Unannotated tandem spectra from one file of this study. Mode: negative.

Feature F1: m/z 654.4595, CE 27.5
61.9883 (100)

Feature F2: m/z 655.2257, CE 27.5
71.0138 (41), 115.0037 (100), 116.9286 (12)

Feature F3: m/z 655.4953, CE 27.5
301.2176 (100)

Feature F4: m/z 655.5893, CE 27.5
59.0138 (65), 61.9883 (3), 327.2908 (100)

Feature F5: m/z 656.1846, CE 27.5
61.9883 (100)

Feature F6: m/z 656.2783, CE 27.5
125.0608 (6), 169.0510 (3), 216.0515 (100)

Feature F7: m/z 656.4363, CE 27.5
61.9883 (100), 656.4385 (4)

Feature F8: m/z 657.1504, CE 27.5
99.9258 (3), 116.9286 (100)

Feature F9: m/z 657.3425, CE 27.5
271.8804 (18), 277.2177 (31), 410.1622 (21), 621.4396 (35), 657.3505 (100)

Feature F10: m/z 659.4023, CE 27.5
59.0138 (34), 255.2332 (100)

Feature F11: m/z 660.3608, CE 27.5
61.9883 (100)

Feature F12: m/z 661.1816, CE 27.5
78.9592 (5), 96.9601 (100)

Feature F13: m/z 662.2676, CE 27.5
61.9883 (100), 193.0511 (3)

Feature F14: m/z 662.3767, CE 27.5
61.9883 (100)

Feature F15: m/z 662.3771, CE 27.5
61.9883 (100), 255.2325 (5), 256.2367 (6), 257.2401 (4)

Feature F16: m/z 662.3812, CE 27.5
96.9600 (100), 662.3848 (3)

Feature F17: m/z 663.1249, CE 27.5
96.9601 (100)

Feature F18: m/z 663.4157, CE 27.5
96.9600 (18), 265.1481 (100)

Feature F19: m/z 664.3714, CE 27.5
58.1121 (5), 61.9883 (41), 69.2781 (6), 70.0823 (5), 72.8570 (5), 216.6145 (5), 277.2178 (100)

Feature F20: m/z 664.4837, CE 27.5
79.9574 (8), 94.9807 (100)

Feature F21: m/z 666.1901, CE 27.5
85.0295 (4), 191.0563 (100)

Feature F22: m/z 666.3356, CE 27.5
61.9883 (100)

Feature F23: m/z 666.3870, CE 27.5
51.4597 (4), 53.3321 (5), 56.5598 (4), 66.3967 (5), 68.1840 (4), 76.5641 (5), 80.3967 (5), 82.4094 (5), 92.2309 (7), 97.1631 (5), 103.6572 (5), 148.6293 (5), 218.2596 (5), 279.2333 (100), 302.4728 (6), 436.0486 (6)

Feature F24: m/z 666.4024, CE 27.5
61.9883 (100), 603.4067 (31)

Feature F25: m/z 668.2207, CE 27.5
59.0138 (4), 61.9883 (100)

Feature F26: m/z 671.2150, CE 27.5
78.9590 (36), 96.9694 (3), 99.9258 (7), 100.9338 (9), 115.9207 (12), 116.9285 (21), 150.9797 (2), 152.9959 (14), 163.8977 (4), 164.9049 (7), 178.8842 (9), 179.8926 (15), 180.8999 (21), 181.9073 (10), 193.9074 (2), 196.8949 (28), 205.9076 (9), 206.9160 (2), 221.9028 (2), 224.9492 (2), 236.9266 (6), 255.2333 (13), 324.9415 (4), 341.9415 (2), 435.1234 (2), 475.1565 (2), 635.1895 (5), 671.2151 (100)

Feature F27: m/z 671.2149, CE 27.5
78.9590 (31), 96.9694 (2), 99.9258 (6), 100.9336 (8), 115.9206 (9), 116.9285 (19), 150.9801 (2), 152.9960 (9), 163.8971 (4), 164.9050 (5), 178.8847 (11), 179.8920 (12), 180.8999 (18), 181.9075 (8), 196.8947 (19), 205.9083 (8), 206.9158 (4), 221.9031 (3), 224.9492 (2), 235.9188 (4), 236.9258 (5), 255.2335 (10), 259.0233 (2), 324.9423 (4), 475.1562 (4), 492.1600 (2), 635.1976 (7), 671.2150 (100)

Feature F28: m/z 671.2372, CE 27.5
134.0613 (46), 148.0408 (2), 175.0270 (2), 176.0355 (5), 215.1192 (6), 227.1208 (1), 241.0977 (3), 243.0774 (1), 243.1145 (2), 253.0985 (2), 255.1147 (11), 269.0977 (3), 269.1295 (27), 271.1088 (2), 281.0927 (12), 282.1006 (3), 284.0794 (2), 299.1046 (18), 311.1036 (1), 313.1191 (7), 315.1025 (1), 325.0838 (2), 331.1303 (2), 375.1203 (7), 416.1607 (2), 510.1900 (8), 671.2371 (100)

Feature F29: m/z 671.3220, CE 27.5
61.9883 (10), 113.0245 (100), 671.3214 (4)

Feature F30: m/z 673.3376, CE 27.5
261.2744 (7), 277.2203 (23), 527.2850 (7), 673.3305 (100)

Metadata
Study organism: Coptis chinensis
Instrument: Q Exactive
Dataset: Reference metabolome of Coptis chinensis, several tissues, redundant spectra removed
